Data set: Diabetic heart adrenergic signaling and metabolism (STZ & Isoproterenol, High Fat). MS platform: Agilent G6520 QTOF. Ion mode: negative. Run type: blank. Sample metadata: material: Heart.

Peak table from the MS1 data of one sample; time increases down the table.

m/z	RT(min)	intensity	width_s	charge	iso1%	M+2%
358.878	25.90	7.5e2	12	-	-	-
442.870	25.90	6.5e2	46	-	-	-
514.948	25.90	6.3e2	131	-	-	-
254.955	25.90	5.8e2	10	-	-	-
535.811	25.90	5.5e2	85	-	-	-
366.889	25.91	1.3e3	79	-	-	-
398.864	25.91	1.2e3	161	-	-	-
247.048	25.91	7.3e2	13	-	-	-
177.039	25.93	5.6e2	8	-	-	-
318.887	25.96	1.2e3	96	-	-	-
216.913	25.96	5.3e2	9	-	-	-
439.873	25.99	6.3e2	9	-	-	-
311.908	26.01	1.2e3	65	-	-	-
264.005	26.01	6.3e2	23	-	-	-
235.923	26.03	5.8e2	36	-	-	-
141.016	26.04	6.1e2	14	-	-	-
273.886	26.06	7.4e2	11	-	-	-
316.886	26.06	6.8e2	7	-	-	-
332.913	26.06	5.5e2	18	-	-	-
518.850	26.08	8.2e2	62	-	-	-
276.928	26.09	9.1e2	6	-	-	-
412.827	26.11	7.3e2	38	-	-	-
332.860	26.11	6.4e2	11	-	-	-
487.282	26.11	6.3e2	52	-	-	-
475.841	26.13	7.4e2	53	-	-	-
358.882	26.13	7.4e2	42	-	-	-
456.836	26.14	9.1e2	8	-	-	-
380.903	26.16	8.3e2	6	-	-	-
294.893	26.18	9.1e2	19	-	-	-
247.045	26.19	5.8e2	7	-	-	-
345.003	26.19	5.3e2	14	-	-	-
370.870	26.23	1.0e3	25	-	-	-
273.882	26.24	6.7e2	47	-	-	-
313.907	26.26	7.9e2	23	-	-	-
332.915	26.26	6.9e2	7	-	-	-
293.892	26.28	1.2e3	100	-	-	-
255.236	26.28	1.1e3	16	-	-	-
379.911	26.28	5.9e2	9	-	-	-
134.973	26.28	5.5e2	9	-	-	-
398.862	26.29	1.1e3	14	-	-	-
959.978	26.29	6.7e2	47	-	-	-
456.835	26.33	7.0e2	11	-	-	-
1010.005	26.33	6.4e2	20	-	-	-
270.899	26.33	6.3e2	7	-	-	-
332.860	26.33	5.8e2	12	-	-	-
197.958	26.34	8.9e2	77	-	-	-
316.886	26.34	8.7e2	16	-	-	-
275.107	26.34	8.5e2	61	-	-	-
299.818	26.34	7.3e2	16	-	-	-
160.842	26.41	5.9e2	5	-	-	-
176.049	26.43	7.5e2	7	-	-	-
361.189	26.43	7.4e2	10	-	-	-
283.263	26.43	6.8e2	8	-	-	-
191.020	26.44	1.1e3	57	-	-	-
289.910	26.44	8.2e2	100	-	-	-
195.907	26.44	6.2e2	19	-	-	-
500.265	26.44	6.2e2	10	-	-	-
393.153	26.44	6.1e2	10	-	-	-
365.895	26.44	5.7e2	13	-	-	-
372.972	26.46	1.0e3	40	-	-	-
504.287	26.46	6.3e2	9	-	-	-
460.265	26.46	6.0e2	6	-	-	-
447.273	26.48	1.0e3	12	-	-	-
247.046	26.48	1.0e3	30	-	-	-
486.252	26.48	9.4e2	13	-	-	-
474.269	26.48	8.9e2	13	-	-	-
479.261	26.48	6.0e2	18	-	-	-
543.282	26.48	5.5e2	13	-	-	-
318.146	26.48	5.5e2	16	-	-	-
174.060	26.49	7.6e2	32	-	-	-
430.249	26.49	6.2e2	9	-	-	-
473.284	26.51	1.3e3	45	-	-	-
325.025	26.51	1.1e3	6	-	-	-
664.332	26.51	9.3e2	15	-	-	-
574.304	26.51	8.2e2	12	-	-	-
660.359	26.51	7.0e2	15	-	-	-
230.919	26.51	6.9e2	13	-	-	-
514.270	26.51	6.2e2	13	-	-	-
572.312	26.51	5.5e2	7	-	-	-
592.326	26.53	1.3e3	18	-	-	-
665.338	26.53	1.2e3	34	-	-	-
529.281	26.53	1.1e3	13	1	56	-
649.365	26.53	9.1e2	12	-	-	-
678.353	26.53	7.6e2	16	-	-	-
448.266	26.53	7.5e2	11	-	-	-
472.253	26.53	7.3e2	11	-	-	-
705.366	26.53	7.2e2	7	-	-	-
662.357	26.53	7.2e2	7	-	-	-
575.313	26.53	6.9e2	11	-	-	-
588.324	26.53	6.2e2	19	-	-	-
290.905	26.53	6.2e2	25	-	-	-
695.344	26.53	5.9e2	7	-	-	-
571.293	26.53	5.4e2	10	-	-	-
515.289	26.54	1.2e3	11	-	-	-
637.348	26.54	1.1e3	15	-	-	-
294.891	26.54	8.4e2	45	-	-	-
477.279	26.54	8.0e2	7	-	-	-
689.363	26.54	7.8e2	22	-	-	-
604.324	26.54	7.4e2	20	-	-	-
743.380	26.54	7.2e2	18	-	-	-
626.324	26.54	7.2e2	11	-	-	-
599.337	26.54	6.8e2	8	-	-	-
545.279	26.54	6.7e2	13	-	-	-
627.323	26.54	6.6e2	7	-	-	-
235.925	26.54	6.5e2	13	-	-	-
711.359	26.56	1.1e3	17	-	-	-
297.823	26.56	9.5e2	23	-	-	-
683.355	26.56	9.3e2	18	-	-	-
418.239	26.56	8.8e2	13	-	-	-
527.280	26.56	8.7e2	15	-	-	-
771.391	26.56	8.2e2	12	-	-	-
707.365	26.56	8.1e2	10	-	-	-
809.430	26.56	7.6e2	8	-	-	-
470.258	26.56	7.3e2	6	-	-	-
564.328	26.56	7.3e2	6	-	-	-
639.331	26.56	7.0e2	11	-	-	-
662.344	26.56	6.9e2	11	-	-	-
499.271	26.56	6.5e2	9	-	-	-
177.038	26.56	6.5e2	16	-	-	-
589.345	26.56	6.2e2	15	-	-	-
729.368	26.57	1.1e3	35	1	55	68
671.344	26.57	1.1e3	26	1	59	-
684.351	26.57	9.0e2	18	-	-	-
723.359	26.57	8.4e2	20	-	-	-
548.296	26.57	8.4e2	8	-	-	-
618.341	26.57	8.4e2	17	-	-	-
676.363	26.57	7.9e2	13	-	-	-
209.934	26.57	7.8e2	45	-	-	-
530.304	26.57	7.6e2	9	-	-	-
669.357	26.57	7.3e2	12	-	-	-
544.289	26.57	6.9e2	14	-	-	-
786.390	26.57	6.8e2	13	-	-	-
857.427	26.57	6.5e2	12	-	-	-
745.376	26.57	6.2e2	13	-	-	-
176.896	26.57	5.9e2	7	-	-	-
795.411	26.57	5.8e2	9	-	-	-
705.351	26.57	5.7e2	7	-	-	-
768.381	26.57	5.5e2	17	-	-	-
706.359	26.57	5.4e2	7	-	-	-
802.395	26.57	5.4e2	10	-	-	-
697.354	26.59	1.3e3	28	-	-	-
663.361	26.59	1.2e3	6	-	-	-
715.372	26.59	1.0e3	19	-	-	-
609.355	26.59	9.6e2	29	-	-	-
681.347	26.59	8.3e2	26	-	-	-
629.338	26.59	8.2e2	17	-	-	-
687.367	26.59	7.8e2	18	-	-	-
781.410	26.59	7.8e2	12	1	75	-
418.248	26.59	7.7e2	18	-	-	-
799.411	26.59	7.6e2	7	-	-	-
740.374	26.59	7.5e2	7	-	-	-
810.421	26.59	7.4e2	8	-	-	-
692.356	26.59	7.1e2	21	-	-	-
837.418	26.59	7.0e2	8	-	-	-
716.389	26.59	7.0e2	8	-	-	-
666.336	26.59	6.4e2	15	-	-	-
299.822	26.59	6.3e2	38	-	-	-
500.273	26.59	6.0e2	9	-	-	-
573.322	26.59	5.9e2	8	-	-	-
627.336	26.59	5.6e2	9	-	-	-
652.347	26.59	5.6e2	8	-	-	-
855.432	26.59	5.4e2	10	-	-	-
755.396	26.61	1.2e3	10	1	68	67
619.340	26.61	1.1e3	29	-	-	-
713.355	26.61	1.1e3	15	-	-	-
736.362	26.61	9.2e2	21	-	-	-
645.351	26.61	9.2e2	29	-	-	-
574.312	26.61	8.9e2	26	-	-	-
691.358	26.61	8.9e2	19	-	-	-
657.354	26.61	8.6e2	14	-	-	-
709.356	26.61	8.5e2	37	-	-	-
408.281	26.61	8.4e2	28	-	-	-
769.377	26.61	8.3e2	26	-	-	-
710.350	26.61	8.2e2	21	-	-	-
785.396	26.61	8.1e2	12	-	-	-
658.342	26.61	7.6e2	13	-	-	-
633.355	26.61	7.4e2	20	-	-	-
647.349	26.61	7.1e2	26	-	-	-
856.417	26.61	6.1e2	9	-	-	-
746.368	26.61	5.9e2	12	-	-	-
773.390	26.61	5.8e2	14	-	-	-
772.378	26.61	5.8e2	8	-	-	-
761.391	26.61	5.6e2	13	-	-	-
830.420	26.61	5.4e2	11	-	-	-
670.341	26.61	5.4e2	8	-	-	-
698.355	26.62	9.8e2	26	-	-	-
423.273	26.62	9.0e2	25	-	-	-
605.332	26.62	8.5e2	28	-	-	-
644.361	26.62	8.0e2	7	-	-	-
490.292	26.62	7.4e2	4	-	-	-
582.359	26.62	7.3e2	16	-	-	-
672.354	26.62	6.8e2	10	-	-	-
763.365	26.62	6.7e2	19	-	-	-
620.325	26.62	6.7e2	9	-	-	-
653.340	26.62	6.6e2	14	-	-	-
621.340	26.62	6.6e2	15	-	-	-
827.421	26.62	6.5e2	13	-	-	-
649.347	26.62	6.3e2	8	-	-	-
642.335	26.62	5.9e2	7	-	-	-
726.362	26.62	5.7e2	6	-	-	-
744.380	26.62	5.6e2	7	-	-	-
136.892	26.62	5.4e2	12	-	-	-
475.303	26.64	1.1e3	13	-	-	-
366.888	26.64	1.1e3	22	-	-	-
656.332	26.64	9.7e2	12	-	-	-
783.410	26.64	8.9e2	11	-	-	-
517.285	26.64	8.9e2	24	-	-	-
270.900	26.64	8.1e2	11	-	-	-
659.345	26.64	8.1e2	11	-	-	-
655.355	26.64	8.0e2	15	-	-	-
717.381	26.64	7.9e2	24	1	60	-
631.342	26.64	7.9e2	10	-	-	-
875.428	26.64	7.5e2	16	1	57	-
608.359	26.64	7.0e2	10	-	-	-
339.033	26.64	6.8e2	39	-	-	-
845.404	26.64	6.7e2	12	-	-	-
812.412	26.64	6.3e2	22	-	-	-
873.439	26.64	6.2e2	13	-	-	-
290.908	26.64	6.2e2	16	-	-	-
695.359	26.64	6.1e2	9	-	-	-
485.277	26.64	5.8e2	11	-	-	-
831.411	26.64	5.6e2	21	-	-	-
1010.016	26.64	5.5e2	6	-	-	-
927.459	26.64	5.4e2	7	-	-	-
417.264	26.64	5.4e2	12	-	-	-
663.350	26.66	1.4e3	20	-	-	-
156.947	26.66	1.2e3	43	-	-	-
404.235	26.66	1.0e3	15	-	-	-
681.363	26.66	9.9e2	14	-	-	-
446.273	26.66	9.3e2	10	-	-	-
739.375	26.66	8.9e2	19	-	-	-
444.241	26.66	8.7e2	7	-	-	-
735.371	26.66	8.7e2	34	1	75	100
767.383	26.66	8.3e2	11	-	-	-
765.384	26.66	8.0e2	9	-	-	-
667.351	26.66	8.0e2	6	-	-	-
829.416	26.66	7.2e2	18	-	-	-
361.192	26.66	7.2e2	23	-	-	-
275.222	26.66	6.9e2	34	-	-	-
712.364	26.66	6.8e2	9	-	-	-
728.371	26.66	6.7e2	19	-	-	-
871.436	26.66	6.6e2	8	-	-	-
679.350	26.66	6.5e2	7	-	-	-
738.358	26.66	6.4e2	16	-	-	-
391.243	26.66	5.9e2	6	-	-	-
832.397	26.66	5.8e2	6	-	-	-
753.375	26.67	1.3e3	23	1	51	-
643.361	26.67	1.3e3	27	-	-	-
501.269	26.67	1.1e3	41	-	-	-
268.903	26.67	1.1e3	30	-	-	-
700.376	26.67	1.0e3	11	-	-	-
625.353	26.67	8.6e2	24	-	-	-
793.394	26.67	8.4e2	14	-	-	-
741.383	26.67	8.1e2	16	-	-	-
347.209	26.67	7.5e2	6	-	-	-
819.396	26.67	7.5e2	21	-	-	-
789.366	26.67	7.3e2	13	-	-	-
601.330	26.67	7.0e2	6	-	-	-
686.367	26.67	6.9e2	9	-	-	-
901.449	26.67	5.6e2	12	-	-	-
745.366	26.67	5.5e2	10	-	-	-
516.289	26.67	5.4e2	16	-	-	-
309.102	26.69	1.3e3	5	-	-	-
675.363	26.69	1.2e3	22	-	-	-
811.409	26.69	8.9e2	23	-	-	-
801.398	26.69	6.6e2	19	-	-	-
911.439	26.69	6.3e2	8	-	-	-
857.411	26.69	6.3e2	16	-	-	-
313.910	26.69	6.2e2	8	-	-	-
364.237	26.69	6.0e2	10	-	-	-
268.902	26.71	1.2e3	25	-	-	-
332.861	26.71	1.1e3	35	-	-	-
513.291	26.71	8.4e2	13	-	-	-
792.394	26.71	7.5e2	10	-	-	-
847.416	26.71	7.1e2	25	1	79	-
636.361	26.71	6.5e2	15	-	-	-
740.387	26.71	6.3e2	9	-	-	-
235.926	26.71	5.5e2	9	-	-	-
653.366	26.71	5.5e2	14	-	-	-
515.289	26.72	1.1e3	17	-	-	-
448.271	26.72	9.5e2	17	-	-	-
404.230	26.72	9.3e2	41	-	-	-
644.353	26.72	8.4e2	17	-	-	-
450.302	26.72	8.3e2	36	-	-	-
490.300	26.72	7.4e2	8	-	-	-
380.906	26.72	7.4e2	35	-	-	-
270.904	26.72	6.8e2	8	-	-	-
499.277	26.72	6.3e2	14	-	-	-
208.071	26.72	6.3e2	14	-	-	-
790.362	26.72	5.4e2	9	-	-	-
463.276	26.74	1.3e3	26	-	-	-
174.060	26.74	9.9e2	60	-	-	-
445.275	26.74	9.1e2	8	-	-	-
565.324	26.74	8.7e2	25	-	-	-
531.309	26.74	6.9e2	12	-	-	-
775.378	26.74	5.9e2	15	-	-	-
638.338	26.74	5.3e2	16	-	-	-
462.281	26.76	1.1e3	16	-	-	-
791.399	26.76	9.2e2	18	-	-	-
176.895	26.76	7.9e2	7	-	-	-
693.973	26.76	6.7e2	73	-	-	-
405.013	26.76	5.8e2	16	-	-	-
435.283	26.77	1.2e3	36	-	-	-
463.284	26.77	1.1e3	31	-	-	-
293.890	26.77	9.7e2	18	-	-	-
444.246	26.77	6.8e2	16	-	-	-
177.039	26.77	6.2e2	11	-	-	-
504.296	26.77	6.0e2	10	-	-	-
314.909	26.79	1.1e3	10	-	-	-
793.384	26.79	9.0e2	8	-	-	-
138.940	26.79	7.0e2	52	-	-	-
290.903	26.79	6.6e2	15	-	-	-
472.253	26.79	5.8e2	10	-	-	-
455.138	26.79	5.4e2	9	-	-	-
390.253	26.81	1.3e3	42	-	-	-
403.011	26.81	1.1e3	13	-	-	-
209.934	26.81	6.9e2	7	-	-	-
406.244	26.81	6.6e2	14	-	-	-
315.057	26.81	6.5e2	7	-	-	-
270.900	26.81	5.7e2	6	-	-	-
349.077	26.81	5.5e2	12	-	-	-
316.884	26.81	5.4e2	9	-	-	-
403.016	26.82	1.3e3	10	-	-	-
509.133	26.82	1.2e3	7	-	-	-
230.988	26.82	1.1e3	15	-	-	-
592.335	26.82	8.5e2	34	-	-	-
211.207	26.82	7.3e2	9	-	-	-
315.053	26.82	6.8e2	8	-	-	-
347.214	26.82	6.2e2	15	-	-	-
639.338	26.82	5.5e2	7	-	-	-
681.216	26.84	1.3e3	5	-	-	-
452.998	26.84	1.3e3	7	1	40	-
416.271	26.84	1.3e3	31	-	-	-
328.032	26.84	9.8e2	14	-	-	-
711.938	26.84	8.5e2	32	-	-	-
297.824	26.84	7.8e2	15	-	-	-
383.072	26.84	6.3e2	6	-	-	-
379.918	26.84	5.8e2	7	-	-	-
447.019	26.86	1.3e3	10	-	-	-
429.010	26.86	1.2e3	10	-	-	-
338.895	26.86	1.0e3	34	-	-	-
430.999	26.86	9.1e2	9	-	-	-
347.087	26.86	8.3e2	13	-	-	-
449.014	26.86	7.7e2	5	-	-	-
491.275	26.86	7.4e2	17	-	-	-
421.227	26.86	6.4e2	8	-	-	-
195.021	26.86	5.4e2	11	-	-	-
451.305	26.87	1.2e3	27	-	-	-
513.300	26.87	7.6e2	25	-	-	-
117.037	26.87	7.1e2	7	-	-	-
365.226	26.87	6.7e2	8	-	-	-
350.860	26.87	5.9e2	35	-	-	-
445.282	26.89	7.6e2	8	-	-	-
582.369	26.89	6.5e2	14	-	-	-
499.289	26.89	6.0e2	12	-	-	-
304.174	26.91	7.7e2	19	-	-	-
440.870	26.91	7.2e2	40	-	-	-
276.933	26.91	7.2e2	28	-	-	-
230.918	26.91	7.1e2	24	-	-	-
239.062	26.91	6.8e2	7	-	-	-
1015.994	26.91	6.1e2	46	-	-	-
358.886	26.91	5.7e2	13	-	-	-
335.906	26.92	1.2e3	10	-	-	-
465.285	26.92	6.6e2	8	-	-	-
223.027	26.92	6.2e2	8	-	-	-
209.935	26.94	7.8e2	25	-	-	-
315.252	26.94	6.6e2	24	-	-	-
346.069	26.96	6.8e2	8	-	-	-
418.240	26.96	5.9e2	10	-	-	-
261.125	26.96	5.3e2	8	-	-	-
1040.034	26.97	6.1e2	24	-	-	-
450.296	26.97	5.9e2	9	-	-	-
325.029	26.99	1.2e3	26	-	-	-
111.002	26.99	8.5e2	20	-	-	-
318.886	26.99	8.0e2	36	-	-	-
423.268	26.99	7.0e2	8	-	-	-
444.233	26.99	6.1e2	13	-	-	-
321.077	27.01	7.3e2	8	-	-	-
315.256	27.01	6.4e2	14	-	-	-
280.900	27.01	5.5e2	6	-	-	-
394.974	27.02	7.8e2	9	-	-	-
515.281	27.02	7.1e2	45	-	-	-
268.900	27.02	7.0e2	11	-	-	-
385.058	27.02	6.2e2	7	-	-	-
291.085	27.04	1.1e3	10	-	-	-
314.904	27.04	8.8e2	18	-	-	-
423.044	27.04	8.6e2	18	-	-	-
316.881	27.04	7.3e2	7	-	-	-
177.043	27.04	7.0e2	11	-	-	-
418.249	27.04	6.2e2	25	-	-	-
273.886	27.04	5.7e2	11	-	-	-
444.975	27.06	1.4e3	9	-	-	-
185.154	27.06	7.6e2	7	-	-	-
693.968	27.06	7.5e2	16	-	-	-
529.289	27.06	6.1e2	29	-	-	-
486.261	27.06	6.0e2	9	-	-	-
488.279	27.09	6.2e2	19	-	-	-
408.278	27.09	6.0e2	13	-	-	-
347.209	27.09	5.7e2	12	-	-	-
1123.310	27.09	5.5e2	7	-	-	-
